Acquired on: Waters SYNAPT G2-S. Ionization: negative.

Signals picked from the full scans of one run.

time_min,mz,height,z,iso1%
7.39,283.061,1.7e3,-,-
7.39,519.293,9.3e2,-,-
7.40,613.218,9.3e3,-,-
7.40,466.226,4.7e3,1,32
7.40,394.169,3.5e3,1,27
7.40,623.280,3.1e3,-,-
7.40,763.284,2.4e3,-,-
7.40,529.246,2.0e3,-,-
7.40,327.163,1.8e3,-,-
7.40,1037.387,1.5e3,-,-
7.40,694.325,1.2e3,-,-
7.40,439.232,1.2e3,-,-
7.40,486.253,1.0e3,-,-
7.42,357.134,5.9e3,1,16
7.42,554.314,4.5e3,-,-
7.42,372.184,3.9e3,-,-
7.42,435.238,3.4e3,1,22
7.42,473.289,3.2e3,1,31
7.42,639.310,1.3e3,-,-
7.42,553.113,1.2e3,-,-
7.44,365.233,5.5e3,-,-
7.44,492.277,4.7e3,1,39
7.44,667.405,3.7e3,-,-
7.44,614.207,3.1e3,-,-
7.44,491.263,2.6e3,-,-
7.44,631.228,2.2e3,-,-
7.44,329.102,2.1e3,-,-
7.44,477.284,1.9e3,-,-
7.44,347.150,1.9e3,-,-
7.44,459.273,9.4e2,-,-
7.46,793.295,9.6e3,1,45
7.46,227.129,5.5e3,-,-
7.46,469.281,2.9e3,-,-
7.46,399.236,2.4e3,-,-
7.46,471.258,2.4e3,-,-
7.46,249.111,2.1e3,-,-
7.46,470.257,1.7e3,-,-
7.46,425.201,1.1e3,-,-
7.46,338.142,9.8e2,-,-
7.46,559.328,9.3e2,-,-
7.47,1069.518,7.2e3,1,53
7.47,685.360,3.9e3,1,34
7.47,377.232,2.9e3,-,-
7.47,307.118,2.7e3,-,-
7.47,637.294,2.7e3,1,43
7.47,863.296,1.3e3,-,-
7.47,340.158,1.3e3,-,-
7.47,445.223,9.9e2,-,-
7.49,487.270,4.9e3,-,-
7.49,285.126,4.2e3,-,-
7.49,498.255,4.2e3,-,-
7.49,491.208,3.7e3,-,-
7.49,509.255,3.5e3,-,-
7.49,663.373,3.5e3,-,-
7.49,369.227,2.9e3,1,30
7.49,355.248,2.4e3,-,-
7.49,361.166,2.3e3,-,-
7.49,299.092,1.6e3,-,-
7.49,547.322,1.4e3,-,-
7.49,395.242,1.4e3,-,-
7.49,551.265,1.3e3,-,-
7.49,375.221,1.2e3,-,-
7.51,499.269,7.8e3,-,-
7.51,521.285,4.1e3,1,36
7.51,475.268,3.7e3,-,-
7.51,567.257,2.5e3,-,-
7.51,391.249,2.2e3,-,-
7.51,1067.397,1.2e3,-,-
7.54,525.252,7.9e3,1,30
7.54,363.217,6.7e3,1,24
7.54,556.331,4.5e3,1,38
7.54,819.233,4.4e3,-,-
7.54,510.253,2.8e3,-,-
7.54,183.139,2.0e3,-,-
7.54,553.281,2.0e3,1,38
7.54,327.087,2.0e3,-,-
7.54,609.298,1.7e3,-,-
7.54,534.287,1.4e3,-,-
7.54,703.201,1.3e3,-,-
7.55,317.103,5.8e3,-,-
7.55,483.274,4.3e3,-,-
7.55,567.293,4.2e3,1,35
7.55,478.261,2.6e3,-,-
7.55,660.320,1.6e3,-,-
7.55,479.264,1.5e3,-,-
7.55,461.178,1.2e3,-,-
7.55,419.244,9.9e2,-,-
7.57,353.103,4.5e3,-,-
7.57,463.233,4.0e3,1,35
7.57,473.289,3.3e3,-,-
7.57,449.253,2.1e3,-,-
7.57,405.192,1.8e3,-,-
7.57,667.402,1.6e3,-,-
7.57,265.144,1.3e3,-,-
7.57,465.248,1.2e3,-,-
7.59,623.239,8.9e3,1,43
7.59,423.274,3.8e3,-,-
7.59,455.316,3.7e3,1,25
7.59,301.202,2.2e3,-,-
7.59,559.277,2.2e3,-,-
